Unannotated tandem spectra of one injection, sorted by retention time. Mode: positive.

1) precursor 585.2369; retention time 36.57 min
[(211.162,193); (340.000,106); (475.373,45); (529.442,58); (566.841,68); (568.120,999)]

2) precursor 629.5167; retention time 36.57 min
[(363.272,17); (431.335,227); (461.332,24); (475.397,74); (487.396,28); (517.395,404); (543.459,86); (614.496,18); (629.519,999)]

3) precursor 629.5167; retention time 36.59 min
[(341.280,50); (431.369,185); (461.373,53); (475.385,44); (487.509,66); (517.450,999); (518.462,186); (543.561,157); (612.476,95)]

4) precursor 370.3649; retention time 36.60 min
[(95.085,57); (97.101,43); (102.091,55); (118.049,46); (296.295,42); (310.345,67); (314.186,193); (314.341,619); (324.324,390); (325.328,208); (328.357,49); (340.356,147); (342.298,43); (352.356,999)]

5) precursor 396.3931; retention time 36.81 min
[(97.030,57); (123.147,64); (124.164,44); (130.130,64); (151.163,70); (234.285,54); (268.293,46); (284.186,76); (298.303,111); (310.300,69); (312.381,54); (323.380,381); (327.367,61); (336.398,189); (337.392,79); (350.429,67); (351.334,53); (354.400,589); (355.423,75); (360.393,235); (368.414,290); (378.396,977); (379.364,197); (396.394,999)]

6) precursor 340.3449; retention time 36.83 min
[(304.342,45); (305.356,415); (323.362,999)]

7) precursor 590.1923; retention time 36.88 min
[(418.343,53); (447.509,42); (460.464,41); (472.486,40); (476.339,58); (478.476,59); (490.542,120); (515.906,48); (517.198,41); (529.741,70); (530.679,200); (531.590,86); (532.630,66); (534.469,96); (544.664,102); (545.557,273); (554.347,91); (555.233,105); (571.638,324); (572.676,398); (573.477,999); (582.093,55)]

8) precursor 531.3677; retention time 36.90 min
[(151.039,55); (223.197,46); (267.112,58); (281.195,50); (363.378,49); (387.278,52); (395.321,59); (400.898,60); (403.264,72); (405.358,85); (417.699,77); (419.299,93); (429.377,48); (445.484,54); (455.501,54); (459.451,110); (471.474,156); (473.499,212); (475.410,776); (485.449,73); (486.380,149); (487.591,85); (489.481,62); (495.534,141); (496.499,68); (503.480,104); (513.450,999); (514.391,111)]

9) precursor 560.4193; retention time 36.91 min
[(276.186,60); (285.108,56); (417.165,44); (419.375,50); (430.453,50); (432.951,94); (438.524,44); (448.389,58); (472.816,72); (473.489,999); (475.476,75); (476.340,273); (486.463,79); (496.370,63); (497.543,192); (498.311,66); (500.407,120); (501.560,86); (502.586,187); (504.336,70); (514.667,126); (515.512,313); (524.618,74); (525.335,189); (541.624,234); (542.545,720); (543.408,500); (552.197,88)]

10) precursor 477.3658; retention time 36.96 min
[(151.192,116); (193.230,63); (419.330,42); (420.277,68); (421.321,222); (431.517,50); (441.485,106); (459.425,999); (460.354,125)]

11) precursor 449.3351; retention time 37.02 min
[(109.137,50); (151.159,54); (165.109,42); (365.273,42); (371.321,78); (375.396,46); (391.404,69); (393.282,90); (403.470,45); (413.424,114); (419.452,77); (431.409,999); (432.502,72)]

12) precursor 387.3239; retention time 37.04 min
[(173.141,62); (201.141,999); (202.122,75); (219.181,97); (331.252,74); (369.331,313); (370.389,566)]

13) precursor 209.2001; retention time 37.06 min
[(149.057,942); (167.074,533); (191.064,999)]

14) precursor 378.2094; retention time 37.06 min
[(93.974,143); (133.927,176); (178.861,208); (228.069,157); (240.023,158); (258.237,149); (322.127,999); (342.746,211); (371.450,164)]

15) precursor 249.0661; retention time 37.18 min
[(99.122,10); (113.060,8); (122.928,38); (124.002,10); (133.141,9); (135.142,10); (151.094,25); (176.124,16); (179.171,35); (189.211,42); (191.210,49); (203.246,34); (221.153,17); (231.179,187); (249.063,999)]

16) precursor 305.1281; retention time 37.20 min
[(249.062,999); (249.984,48); (287.218,48)]

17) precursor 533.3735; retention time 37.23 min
[(94.920,252); (109.100,860); (117.902,294); (123.117,615); (150.937,298); (151.146,458); (196.168,999); (274.144,317); (298.856,376); (361.185,397); (362.195,596); (385.139,367); (406.331,335); (418.257,694); (459.416,770); (473.431,443); (515.441,459)]

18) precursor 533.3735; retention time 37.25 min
[(245.205,49); (421.408,55); (433.673,44); (445.406,69); (457.378,57); (459.501,149); (473.499,701); (474.363,334); (475.519,255); (477.435,162); (487.521,82); (491.581,66); (515.518,999); (516.502,196)]

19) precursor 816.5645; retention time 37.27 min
[(184.097,147); (227.268,423); (255.176,185); (283.221,629); (284.233,50); (311.329,44); (631.571,999); (786.571,152); (798.705,393); (799.676,307); (808.283,325)]

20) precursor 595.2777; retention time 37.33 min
[(227.230,41); (239.243,201); (255.302,54); (321.987,203); (535.400,56); (537.506,42); (539.283,233); (559.565,42); (576.946,64); (578.140,999)]

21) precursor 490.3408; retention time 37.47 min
[(321.123,84); (322.125,110); (344.028,41); (377.186,336); (378.189,999); (433.246,62); (434.252,226)]

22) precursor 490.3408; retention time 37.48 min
[(377.195,57); (378.097,80); (432.673,47); (433.454,235); (434.236,999); (472.386,234); (473.386,190)]

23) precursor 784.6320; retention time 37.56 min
[(120.965,50); (184.072,999); (207.997,390); (312.320,41); (361.191,484); (417.253,539); (473.314,132); (577.511,84)]

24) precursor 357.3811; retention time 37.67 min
[(135.097,87); (187.066,58); (189.193,118); (193.091,88); (209.265,57); (211.076,56); (217.235,91); (223.185,62); (231.118,214); (247.299,75); (265.311,62); (267.207,85); (268.230,54); (269.225,237); (285.280,59); (295.219,82); (296.214,106); (302.180,235); (311.317,228); (312.386,999); (323.253,80); (327.295,158); (348.896,123); (355.148,66)]

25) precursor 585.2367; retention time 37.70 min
[(211.173,228); (340.066,138); (529.295,58); (567.665,310); (568.279,999)]

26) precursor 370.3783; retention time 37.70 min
[(106.085,49); (310.310,42); (310.346,47); (314.186,202); (324.325,160); (325.328,235); (340.355,81); (342.299,40); (352.356,999)]

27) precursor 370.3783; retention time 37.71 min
[(296.307,51); (314.227,151); (325.316,79); (335.397,83); (342.372,65); (352.356,999); (353.245,140); (355.095,132)]

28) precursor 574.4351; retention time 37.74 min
[(102.127,999); (227.200,200); (228.203,70); (255.231,187); (256.235,82)]

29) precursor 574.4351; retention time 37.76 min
[(227.246,625); (228.223,98); (255.183,478); (296.860,153); (335.300,97); (427.377,80); (431.294,100); (443.673,97); (461.412,141); (462.347,172); (473.421,267); (490.436,106); (501.371,89); (511.537,76); (515.481,163); (516.504,230); (517.436,234); (518.354,234); (519.505,120); (529.273,325); (538.543,172); (539.368,298); (542.441,136); (546.611,80); (555.626,318); (556.542,994); (557.484,999); (565.865,156)]

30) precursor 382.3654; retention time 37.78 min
[(95.085,39); (99.043,45); (109.101,42); (284.330,299); (310.309,41); (323.329,950); (340.356,135); (352.356,39); (354.371,433); (364.357,264); (382.370,999)]

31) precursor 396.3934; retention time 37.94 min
[(284.349,59); (312.313,41); (315.246,41); (324.331,66); (336.386,246); (337.339,105); (338.393,81); (368.407,139); (378.370,999); (379.341,265); (396.390,821)]

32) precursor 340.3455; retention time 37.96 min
[(304.333,56); (305.319,460); (323.337,999)]

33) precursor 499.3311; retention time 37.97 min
[(387.206,170); (443.269,999); (499.331,151)]

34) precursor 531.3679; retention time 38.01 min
[(201.193,46); (205.236,81); (209.223,53); (211.177,50); (279.217,43); (324.025,58); (331.302,51); (337.111,44); (387.384,103); (403.259,44); (418.356,113); (419.367,99); (443.141,96); (449.722,62); (456.498,77); (459.135,56); (462.799,51); (467.451,50); (471.457,329); (473.433,98); (475.356,999); (485.310,136); (488.377,71); (489.384,89); (494.933,55); (496.540,154); (513.443,783); (514.430,188)]

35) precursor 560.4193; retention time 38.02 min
[(195.152,43); (222.163,63); (335.163,55); (420.309,92); (447.235,55); (458.966,81); (473.283,999); (474.381,92); (475.027,41); (476.363,127); (497.373,56); (499.509,69); (500.452,122); (502.124,73); (503.414,70); (504.377,191); (515.368,196); (517.348,76); (525.299,86); (528.508,43); (541.795,164); (542.470,403); (543.501,256); (552.171,41); (560.419,534)]

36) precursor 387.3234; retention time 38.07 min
[(173.098,82); (201.156,999); (219.187,90); (331.148,119); (352.423,41); (369.312,127); (370.349,293)]

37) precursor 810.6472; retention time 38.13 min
[(120.966,74); (126.139,46); (175.921,46); (184.072,999); (206.922,49); (207.997,882); (312.325,125); (338.342,80); (356.714,41); (361.190,68); (367.441,43); (394.290,41); (417.254,92); (443.273,52); (597.763,42); (603.531,211); (625.516,248); (655.763,47); (762.804,41)]

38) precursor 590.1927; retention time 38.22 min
[(118.064,43); (133.086,101); (165.091,54); (208.005,50); (215.912,44); (224.139,46); (291.233,56); (306.168,58); (423.465,53); (590.194,999)]

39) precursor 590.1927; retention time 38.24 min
[(223.178,57); (306.083,60); (322.299,46); (366.388,42); (458.502,52); (469.398,52); (475.407,65); (476.398,53); (478.370,92); (488.500,49); (490.578,188); (492.529,44); (505.165,64); (516.492,53); (528.568,54); (529.673,153); (530.530,191); (531.570,197); (532.515,140); (534.367,125); (545.250,351); (553.547,62); (554.683,102); (555.380,108); (558.516,44); (571.583,250); (572.567,840); (573.462,999)]

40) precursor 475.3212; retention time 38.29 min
[(306.134,47); (361.191,113); (362.195,656); (363.198,999); (418.257,282); (419.260,972); (475.323,282)]

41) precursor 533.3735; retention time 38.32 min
[(417.291,55); (459.432,94); (473.438,999); (474.342,358); (475.500,190); (477.448,82); (487.506,47); (488.404,58); (497.505,69); (515.406,602); (516.394,90)]

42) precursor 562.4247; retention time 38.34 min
[(296.368,60); (329.152,108); (404.321,49); (432.146,53); (450.343,58); (460.526,107); (467.103,330); (474.517,105); (475.390,168); (476.415,43); (488.376,64); (499.452,65); (502.491,82); (503.412,58); (504.281,59); (505.484,62); (506.566,76); (507.367,106); (516.466,82); (517.385,82); (518.423,52); (526.452,79); (527.464,117); (534.619,45); (535.406,109); (543.613,138); (544.496,999); (545.421,364)]

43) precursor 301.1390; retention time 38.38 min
[(146.996,6); (240.231,21); (245.078,11); (246.816,7); (270.330,6); (282.313,21); (301.139,999)]

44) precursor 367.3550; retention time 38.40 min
[(95.085,272); (97.064,68); (97.101,340); (99.080,83); (109.101,480); (111.080,83); (111.116,360); (121.101,69); (123.116,400); (125.096,144); (125.132,177); (135.116,127); (137.132,205); (139.111,88); (149.132,252); (151.148,181); (153.126,80); (163.147,158); (165.163,113); (177.163,71); (181.158,69); (255.099,70); (311.163,108); (322.307,136); (331.336,178); (349.214,252); (349.346,275); (367.359,999)]

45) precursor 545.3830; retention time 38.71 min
[(415.188,47); (432.347,62); (433.349,63); (471.375,55); (482.407,41); (485.342,63); (488.221,215); (489.275,843); (499.528,166); (500.360,999); (510.426,44); (527.316,648); (528.289,175)]

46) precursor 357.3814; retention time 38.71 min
[(99.111,141); (107.084,158); (125.024,186); (138.845,147); (171.113,182); (183.011,121); (184.204,493); (185.207,225); (212.236,735); (213.240,255); (232.169,712); (240.267,184); (255.129,167); (264.866,154); (294.915,170); (301.328,592); (304.194,154); (326.278,173); (327.341,196); (338.376,255); (339.344,999)]

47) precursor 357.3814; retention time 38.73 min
[(115.126,42); (133.055,56); (171.202,121); (177.091,42); (185.110,79); (188.999,150); (200.131,68); (216.269,54); (225.212,73); (227.138,45); (231.230,194); (233.101,41); (245.159,151); (247.253,127); (251.176,45); (270.167,77); (283.283,217); (284.718,56); (295.220,70); (298.277,49); (301.360,674); (312.369,999); (340.350,230)]

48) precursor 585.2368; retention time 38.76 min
[(211.195,210); (340.051,137); (568.187,999)]

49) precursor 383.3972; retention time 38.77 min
[(123.116,49); (155.184,93); (170.166,65); (177.136,52); (229.038,53); (239.262,44); (267.161,72); (269.209,66); (271.297,114); (284.296,50); (285.342,169); (309.323,48); (311.314,64); (323.219,183); (327.230,192); (337.378,99); (338.419,279); (341.415,87); (347.391,73); (355.408,525); (365.338,999); (366.408,79)]

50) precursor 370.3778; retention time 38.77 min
[(284.330,96); (310.309,75); (314.186,328); (324.324,96); (325.328,200); (340.355,71); (342.370,100); (352.356,999)]

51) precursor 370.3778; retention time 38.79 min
[(314.216,222); (342.377,57); (352.347,999); (353.315,113); (355.132,70); (370.379,755)]

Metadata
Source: Homo sapiens
Instrument: LTQ Orbitrap Velos
Preparation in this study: MPLEx chloroform/methanol extraction, lipid (organic) phase analysed by LC-MS/MS on LTQ Orbitrap Velos, HSS T3 column, positive mode.
This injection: material: primary human microvascular endothelial cells; time: 48 h; treatment: icMERS-CoV infection; extract: MPLEx chloroform phase (lipids); method: lipidomics, positive mode, HSS T3 column, LTQ Orbitrap Velos
Dataset: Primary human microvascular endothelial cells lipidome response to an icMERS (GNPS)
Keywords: omics, lipidomics, MERS-CoV
MassIVE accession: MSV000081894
